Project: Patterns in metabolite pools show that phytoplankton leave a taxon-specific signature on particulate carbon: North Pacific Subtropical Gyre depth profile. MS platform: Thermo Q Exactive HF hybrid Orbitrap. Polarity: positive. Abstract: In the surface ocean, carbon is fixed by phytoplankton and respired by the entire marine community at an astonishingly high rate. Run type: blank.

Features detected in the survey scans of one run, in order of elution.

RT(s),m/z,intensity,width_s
97,132.085,2.4e5,161
97,219.123,2.2e5,4
97,96.081,1.5e5,169
97,254.160,5.4e4,8
97,146.081,5.2e4,64
98,259.115,2.2e5,4
98,237.134,1.1e5,4
98,110.522,2.3e5,5
98,97.515,5.5e4,4
99,291.144,5.0e4,4
99,372.223,1.0e5,6
99,349.147,9.8e4,5
99,158.986,4.9e4,3
100,302.197,2.0e5,4
100,143.034,7.2e4,6
100,123.117,6.2e4,99
100,303.142,5.0e4,2
101,326.218,7.7e4,3
101,258.170,5.1e4,3
102,141.047,5.6e5,2
102,136.062,4.9e5,1
102,175.097,2.9e5,1
102,212.150,2.8e5,2
102,157.086,2.6e5,8
102,216.096,1.7e5,12
102,111.045,1.5e5,15
102,191.128,9.9e4,2
102,154.086,9.4e4,18
102,236.186,7.6e4,4
102,196.155,6.0e4,5
102,159.102,5.6e4,6
102,181.086,5.2e4,36
102,115.039,4.9e4,13
102,127.039,3.3e5,7
102,266.160,6.0e4,4
102,156.102,4.9e4,4
105,134.064,1.2e5,6
106,157.086,1.1e5,2
106,215.125,3.5e5,6
106,238.202,3.0e5,6
106,210.170,6.7e4,5
106,375.129,6.2e4,16
107,193.144,2.9e5,6
107,114.074,2.7e5,4
107,167.034,1.4e5,8
107,243.087,1.0e5,9
107,136.062,3.1e5,2
107,216.095,1.5e5,10
107,157.086,1.2e5,3
109,170.985,9.0e4,176
109,419.153,9.1e4,5
110,150.027,9.8e4,9
110,414.198,6.7e4,5
110,241.107,5.3e4,22
110,379.160,9.0e4,4
110,214.115,7.3e4,6
113,377.145,7.1e4,13
114,191.090,5.5e5,4
114,209.120,1.0e5,3
115,253.165,9.5e4,4
115,237.134,1.5e5,4
115,282.191,1.4e5,3
115,254.160,1.2e5,3
115,270.191,8.9e4,3
115,298.223,8.6e4,3
115,259.116,6.9e4,4
115,192.093,6.0e4,3
115,205.097,5.0e4,3
116,159.102,4.9e4,10
116,227.176,3.1e5,3
116,118.062,5.7e4,54
117,329.124,5.3e4,11
118,127.039,5.4e5,1
118,200.038,1.7e5,1
118,157.086,1.7e5,91
118,216.095,1.5e5,9
118,143.034,1.3e5,3
118,183.102,1.2e5,38
118,158.118,8.8e4,4
118,214.064,8.7e4,6
118,245.096,8.2e4,3
118,115.039,7.7e4,6
118,132.102,6.9e4,5
118,140.071,6.9e4,3
118,156.102,6.2e4,7
118,124.076,5.7e4,3
118,232.120,5.6e4,4
118,249.134,5.0e4,4
119,173.081,2.2e5,4
120,151.098,5.1e4,14
121,136.062,5.3e5,1
121,171.102,7.5e4,3
121,200.147,6.2e4,90
121,145.050,5.3e4,6
121,193.013,8.4e4,4
121,231.086,5.5e4,11
122,340.197,2.4e5,4
122,317.121,1.6e5,4
122,295.139,1.1e5,4
123,312.166,1.9e5,4
123,277.129,5.3e4,3
123,298.186,1.4e5,3
124,326.218,9.3e4,3
124,293.160,9.0e4,3
124,315.105,9.1e4,11
124,150.085,7.0e4,7
125,344.228,5.4e5,3
125,356.228,5.1e5,4
125,333.152,2.5e5,4
125,327.202,2.4e5,4
125,372.260,2.1e5,3
125,310.150,1.4e5,12
125,167.034,6.8e4,4
125,349.184,5.9e4,2
125,127.039,4.6e5,1
125,126.055,2.0e5,1
125,185.081,1.9e5,11
125,144.102,1.8e5,3
125,175.097,1.3e5,2
125,203.092,1.1e5,2
125,171.102,1.1e5,3
125,129.055,9.3e4,1
125,132.102,7.7e4,3
125,159.065,7.0e4,11
125,139.050,5.9e4,22
125,122.060,5.6e4,68
125,196.155,5.3e4,5
125,171.006,5.3e4,22
125,135.102,5.1e4,4
125,137.071,4.9e4,6
125,311.170,2.8e5,4
125,225.074,5.2e4,3
126,110.522,2.3e5,25
127,187.127,1.5e5,17
127,214.115,9.2e4,7
127,217.107,6.6e4,18
127,172.133,5.4e4,4
127,216.096,1.9e5,10
127,144.138,5.0e4,23
128,370.208,5.9e4,12
128,170.093,3.2e5,175
128,158.093,3.2e5,138
128,99.045,3.2e5,9
128,168.113,1.6e5,173
128,222.134,9.5e4,3
128,213.282,5.6e4,2
128,214.902,5.5e4,6
128,391.160,5.5e4,12
128,250.165,1.6e5,3
128,227.089,1.4e5,3
129,205.107,1.0e5,3
129,388.218,1.0e5,9
129,416.250,6.5e4,9
130,110.522,2.0e5,6
130,247.118,5.7e4,13
130,269.100,1.6e5,11
130,264.144,1.4e5,12
130,153.055,1.2e5,14
130,171.102,7.3e4,6
130,156.077,2.7e5,191
130,217.071,5.2e4,11
131,190.119,6.7e4,137
131,213.282,5.7e4,2
131,214.902,5.4e4,2
131,211.097,2.4e5,12
131,338.181,1.3e5,8
131,206.141,5.7e4,66
132,91.051,2.0e5,165
132,160.108,1.9e5,161
132,230.111,1.0e5,11
132,162.088,7.6e4,150
132,214.064,8.0e4,15
132,172.108,3.4e5,172
132,130.061,1.8e5,181
133,136.062,3.5e5,3
133,171.102,1.0e5,4
133,171.065,7.6e4,15
133,203.092,7.2e4,4
133,274.122,5.3e4,5
133,223.118,5.3e4,3
133,187.097,5.2e4,33
133,292.176,2.0e5,11
134,266.160,4.5e5,4
134,294.191,3.8e5,3
134,249.134,3.1e5,4
134,271.115,2.7e5,3
134,145.097,2.6e5,172
135,116.082,3.7e5,192
136,110.522,1.8e5,4
136,214.116,7.2e4,3
137,171.102,7.3e4,2
137,136.062,3.4e5,2
138,213.282,4.9e4,15
139,141.047,6.1e5,1
139,136.062,5.4e5,1
139,103.051,4.5e5,167
139,249.134,2.5e5,1
139,171.102,1.1e5,3
139,173.081,8.8e4,6
139,245.096,8.5e4,3
